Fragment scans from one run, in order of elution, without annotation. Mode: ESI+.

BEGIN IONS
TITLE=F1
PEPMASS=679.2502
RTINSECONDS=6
337.105 52
338.106 13
365.137 100
366.138 22
END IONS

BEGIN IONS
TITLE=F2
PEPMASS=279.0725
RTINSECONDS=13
85.028 13
97.028 11
119.018 12
127.038 26
131.020 24
132.030 13
143.017 45
144.033 12
145.051 16
147.042 19
153.035 16
155.019 44
156.020 12
161.029 76
162.046 13
163.024 12
167.019 17
173.030 100
174.042 24
175.024 12
183.050 29
185.030 56
191.039 16
192.055 42
199.047 19
203.040 52
221.051 41
225.061 14
END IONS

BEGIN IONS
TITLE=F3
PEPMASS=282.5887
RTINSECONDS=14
85.028 10
97.028 14
127.038 26
131.019 13
138.033 16
143.018 38
144.033 19
145.044 11
147.040 17
149.029 10
153.039 18
155.019 44
156.022 10
157.035 10
161.030 48
162.042 15
167.020 17
173.030 100
174.037 19
175.030 20
183.050 29
185.030 43
186.031 10
191.041 14
192.056 44
203.041 41
204.042 11
221.052 27
END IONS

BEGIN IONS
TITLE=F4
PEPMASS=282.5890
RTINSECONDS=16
85.027 13
97.028 18
127.038 24
131.019 13
132.034 14
138.034 16
143.019 32
144.031 21
145.043 11
147.039 18
153.040 15
155.018 51
156.020 12
157.035 13
161.029 48
162.040 13
163.044 11
167.019 17
173.030 100
174.042 23
175.026 17
183.052 32
185.030 54
191.040 17
192.055 37
203.041 45
216.122 20
221.052 27
END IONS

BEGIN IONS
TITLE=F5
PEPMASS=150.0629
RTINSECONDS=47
77.038 14
95.049 30
105.034 100
106.038 11
150.059 5
END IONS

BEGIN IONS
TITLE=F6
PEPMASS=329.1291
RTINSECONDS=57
105.033 19
149.060 100
169.020 6
187.031 11
205.040 17
217.074 12
END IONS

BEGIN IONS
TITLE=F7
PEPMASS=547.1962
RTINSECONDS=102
233.081 12
337.107 100
338.111 26
END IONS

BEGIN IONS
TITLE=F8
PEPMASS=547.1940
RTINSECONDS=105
233.082 13
234.084 4
337.108 100
338.112 25
END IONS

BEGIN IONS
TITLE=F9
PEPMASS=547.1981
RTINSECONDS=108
233.081 14
337.108 100
338.111 19
END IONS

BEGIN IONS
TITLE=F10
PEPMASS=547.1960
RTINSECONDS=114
233.081 15
337.108 100
338.113 20
END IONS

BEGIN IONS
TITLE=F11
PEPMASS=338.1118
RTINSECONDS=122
105.033 40
285.067 17
338.112 100
END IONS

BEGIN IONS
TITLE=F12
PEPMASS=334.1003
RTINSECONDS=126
105.034 25
149.061 100
150.064 8
215.024 6
END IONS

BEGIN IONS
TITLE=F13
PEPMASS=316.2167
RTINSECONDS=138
102.092 13
105.034 33
123.118 7
149.061 100
150.065 14
316.216 5
END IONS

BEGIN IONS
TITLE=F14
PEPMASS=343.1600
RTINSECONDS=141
105.035 81
139.039 5
153.057 26
154.066 9
163.077 100
164.080 10
181.054 17
185.083 40
END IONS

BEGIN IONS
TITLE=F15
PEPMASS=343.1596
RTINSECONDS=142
95.051 4
105.034 100
123.047 4
125.060 5
153.056 22
154.063 12
163.078 82
164.082 7
185.085 21
217.079 4
END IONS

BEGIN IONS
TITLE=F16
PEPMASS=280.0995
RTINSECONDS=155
92.050 30
95.061 5
108.046 57
109.049 4
110.061 6
122.073 8
124.089 100
125.092 9
156.014 45
157.017 4
186.037 13
204.048 58
205.051 6
213.118 18
END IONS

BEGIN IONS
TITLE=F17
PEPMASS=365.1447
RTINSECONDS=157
149.065 5
243.105 4
305.165 21
306.166 8
363.168 100
365.144 34
END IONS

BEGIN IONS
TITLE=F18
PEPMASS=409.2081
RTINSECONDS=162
149.064 6
215.093 4
237.111 5
391.203 91
392.207 19
407.200 28
409.205 100
END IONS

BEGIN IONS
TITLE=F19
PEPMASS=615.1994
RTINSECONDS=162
301.078 15
337.111 100
338.115 17
END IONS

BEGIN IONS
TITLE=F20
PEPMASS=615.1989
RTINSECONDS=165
301.080 14
337.113 100
338.115 16
END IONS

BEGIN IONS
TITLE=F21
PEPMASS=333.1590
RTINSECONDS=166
105.035 24
149.063 100
150.066 11
215.022 5
333.160 16
END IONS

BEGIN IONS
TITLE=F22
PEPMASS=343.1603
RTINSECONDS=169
105.035 92
106.038 15
163.079 100
164.081 11
181.054 4
201.048 4
215.064 4
299.119 5
341.178 4
END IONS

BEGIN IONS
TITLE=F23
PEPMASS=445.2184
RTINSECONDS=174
111.046 8
119.088 5
123.084 5
131.084 4
145.107 6
147.084 6
149.065 4
149.097 4
159.083 9
159.119 6
175.078 14
187.116 12
188.122 6
189.096 8
191.110 4
193.092 26
194.094 8
199.117 10
205.126 4
211.117 7
217.131 5
219.142 4
229.127 9
233.084 31
239.131 5
247.136 24
265.151 100
266.156 13
END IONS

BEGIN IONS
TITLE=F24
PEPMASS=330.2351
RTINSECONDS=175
105.035 23
116.110 22
123.118 8
149.063 100
END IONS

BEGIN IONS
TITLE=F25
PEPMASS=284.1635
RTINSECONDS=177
142.093 10
169.101 12
193.044 12
203.067 12
213.043 18
231.060 43
249.073 35
264.182 11
265.145 100
266.155 14
282.147 11
284.165 25
END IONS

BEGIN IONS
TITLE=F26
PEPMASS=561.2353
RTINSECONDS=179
213.049 9
231.060 36
249.071 76
250.074 6
337.115 5
387.142 100
388.146 17
389.149 4
405.154 6
END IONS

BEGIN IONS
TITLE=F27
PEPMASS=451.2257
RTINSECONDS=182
231.060 10
233.082 18
234.089 4
239.096 8
239.134 17
249.067 8
265.149 6
267.166 8
279.122 5
281.147 5
393.220 24
449.187 4
451.227 100
END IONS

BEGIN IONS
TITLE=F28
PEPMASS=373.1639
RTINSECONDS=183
149.062 18
150.066 4
177.034 5
187.037 4
193.043 6
195.037 7
197.029 5
213.047 27
215.041 13
217.077 5
231.059 100
232.059 11
233.054 13
235.090 17
249.071 78
250.068 5
267.084 6
353.219 4
END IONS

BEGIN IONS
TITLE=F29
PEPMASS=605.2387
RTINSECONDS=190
163.078 2
167.075 2
249.122 6
250.118 2
261.114 2
265.115 3
265.147 5
267.162 9
291.130 45
292.134 10
293.141 6
295.154 4
307.158 2
321.141 3
323.161 3
337.114 12
337.169 3
338.116 4
339.136 3
365.147 26
366.150 7
397.135 3
445.196 4
446.195 2
590.215 3
605.237 100
END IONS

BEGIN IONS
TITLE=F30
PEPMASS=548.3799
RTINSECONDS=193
89.062 5
133.088 8
233.085 13
267.165 5
307.161 16
323.155 8
337.115 100
338.117 31
339.121 5
365.146 4
END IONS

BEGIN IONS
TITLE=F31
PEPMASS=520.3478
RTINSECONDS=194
89.062 53
103.041 6
123.046 5
133.090 100
134.093 6
175.100 7
177.117 36
181.055 5
219.109 9
221.148 7
233.087 6
247.100 7
249.123 5
251.132 10
259.101 5
261.118 11
265.144 5
265.175 6
267.166 13
275.092 11
279.129 6
281.147 9
291.130 7
307.162 10
337.120 12
338.113 6
503.317 13
504.318 6
END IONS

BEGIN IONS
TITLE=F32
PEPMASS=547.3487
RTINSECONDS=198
89.061 39
133.090 57
134.093 5
177.117 19
181.056 4
233.085 10
265.153 5
267.165 10
285.136 5
307.161 13
319.120 6
337.115 100
338.121 22
END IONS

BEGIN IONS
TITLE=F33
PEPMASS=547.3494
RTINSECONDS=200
89.063 15
133.089 28
177.116 6
233.086 17
249.119 6
267.166 43
268.167 6
301.138 4
305.145 10
307.160 27
319.117 12
337.116 100
337.173 5
338.118 21
END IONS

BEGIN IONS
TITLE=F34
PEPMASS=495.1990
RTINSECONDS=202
163.080 5
181.055 51
251.133 5
253.148 7
267.166 100
268.170 15
301.139 10
325.103 4
329.140 7
433.195 7
495.198 35
END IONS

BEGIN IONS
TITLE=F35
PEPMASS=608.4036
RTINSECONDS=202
89.062 39
131.076 5
133.090 92
134.093 5
175.103 5
177.118 40
221.145 10
265.174 4
267.165 100
268.167 17
363.153 5
365.149 15
367.186 5
591.377 24
592.383 10
608.403 14
END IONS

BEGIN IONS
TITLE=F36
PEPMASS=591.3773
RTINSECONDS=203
87.048 5
89.062 67
133.090 100
134.095 8
175.101 7
177.118 36
178.124 5
267.165 40
275.097 21
275.133 5
276.100 5
283.129 4
301.144 9
302.154 4
337.116 15
346.135 6
349.172 7
351.188 7
365.146 6
591.371 7
END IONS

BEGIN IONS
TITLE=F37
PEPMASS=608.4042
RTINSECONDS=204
89.061 20
133.090 49
134.093 5
175.102 4
177.117 15
267.165 100
268.169 8
285.135 4
291.130 9
293.141 4
319.115 5
337.116 5
365.151 17
365.203 5
591.373 10
592.371 4
608.403 5
END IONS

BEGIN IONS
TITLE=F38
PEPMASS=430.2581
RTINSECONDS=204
99.046 4
115.042 10
123.120 15
159.070 27
216.131 100
217.133 13
242.146 9
301.143 4
430.256 9
END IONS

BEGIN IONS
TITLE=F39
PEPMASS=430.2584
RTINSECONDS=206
102.093 6
115.041 14
123.121 18
159.070 31
176.098 9
216.130 100
217.136 11
242.148 7
245.081 4
301.143 5
319.113 5
430.255 13
END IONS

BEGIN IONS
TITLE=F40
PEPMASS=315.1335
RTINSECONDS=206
105.036 29
149.064 100
150.067 12
END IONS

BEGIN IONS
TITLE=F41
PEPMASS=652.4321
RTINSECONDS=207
89.062 21
133.090 48
177.118 24
221.146 6
307.160 5
337.116 100
338.121 22
635.407 13
652.431 9
END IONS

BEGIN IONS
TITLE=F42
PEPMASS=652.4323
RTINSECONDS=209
89.062 11
133.090 24
177.119 11
221.146 4
337.117 100
338.120 21
465.195 6
469.224 11
635.403 8
652.425 5
END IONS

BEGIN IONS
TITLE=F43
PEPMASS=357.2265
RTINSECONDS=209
81.073 9
84.082 9
95.088 8
99.045 13
102.096 12
105.036 30
115.042 12
115.072 7
123.122 38
131.091 6
143.099 75
144.073 10
145.054 30
159.070 52
163.081 27
176.100 6
202.114 59
203.115 7
216.130 100
217.136 8
228.128 9
245.076 13
250.164 13
263.094 8
324.231 14
337.217 6
355.179 8
355.219 8
END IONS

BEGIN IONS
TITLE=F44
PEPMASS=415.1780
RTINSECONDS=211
189.049 5
209.055 7
227.067 27
245.079 83
246.081 8
263.089 100
264.094 11
281.099 6
415.178 7
END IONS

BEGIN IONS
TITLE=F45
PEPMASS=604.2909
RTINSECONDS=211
227.067 5
245.078 27
263.089 65
264.093 5
281.100 4
415.178 100
416.182 21
433.189 6
END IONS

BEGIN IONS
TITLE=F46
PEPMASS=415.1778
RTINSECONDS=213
209.056 4
227.068 29
245.078 84
246.081 7
247.083 5
263.089 100
264.093 11
281.101 5
415.178 6
END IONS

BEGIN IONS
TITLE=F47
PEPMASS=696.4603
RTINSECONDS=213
89.062 46
131.073 5
133.089 100
134.092 5
177.118 47
178.123 7
221.145 13
263.089 6
265.176 7
323.110 5
337.117 7
341.137 6
351.194 8
353.210 8
379.178 5
381.206 12
383.216 8
409.197 5
409.234 8
415.178 9
509.216 13
511.235 28
512.244 7
513.256 8
679.432 30
680.441 7
681.432 6
696.461 18
END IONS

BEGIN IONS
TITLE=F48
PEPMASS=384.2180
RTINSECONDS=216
89.063 10
133.089 20
139.078 7
144.076 5
161.068 5
177.116 6
196.094 7
207.064 5
218.104 6
233.076 16
245.080 7
251.092 6
263.091 6
303.121 6
347.146 5
365.204 7
381.208 12
381.712 26
382.213 9
384.218 100
END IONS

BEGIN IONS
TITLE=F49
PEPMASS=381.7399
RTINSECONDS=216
89.062 83
123.048 21
125.064 31
133.091 74
144.082 32
149.063 24
163.074 28
174.079 66
177.120 59
181.049 23
205.104 25
207.060 53
233.078 55
240.120 58
248.145 26
249.123 35
251.086 100
262.133 26
277.105 66
293.151 24
303.135 29
321.134 25
359.198 74
363.188 42
365.156 31
365.205 25
379.181 55
379.222 41
END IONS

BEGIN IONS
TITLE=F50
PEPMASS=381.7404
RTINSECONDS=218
73.035 16
87.049 16
89.062 86
102.070 18
133.088 100
157.104 14
167.074 14
169.089 15
174.077 23
177.119 45
181.046 14
189.047 23
191.068 15
207.061 24
211.101 15
215.033 16
218.110 14
227.114 25
240.127 22
251.089 35
265.114 15
277.106 25
315.168 14
321.141 19
359.194 21
379.193 26
379.226 43
380.226 24
END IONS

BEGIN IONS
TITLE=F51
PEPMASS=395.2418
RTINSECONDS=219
58.045 10
73.030 13
80.056 6
87.048 9
89.062 100
90.066 6
102.071 27
105.040 12
124.084 11
133.090 80
144.079 18
153.095 6
177.119 47
215.033 6
221.148 11
233.085 8
287.154 8
297.131 7
303.158 6
375.174 8
375.213 8
391.208 6
393.199 27
393.231 13
END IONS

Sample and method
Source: Homo sapiens
Mass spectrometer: maXis
Preparation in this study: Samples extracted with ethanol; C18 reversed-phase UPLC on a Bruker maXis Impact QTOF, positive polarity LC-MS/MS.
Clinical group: healthy late preterm infant
Method: C18 RP-UPLC maXis Impact positive mode
Material: skin swab
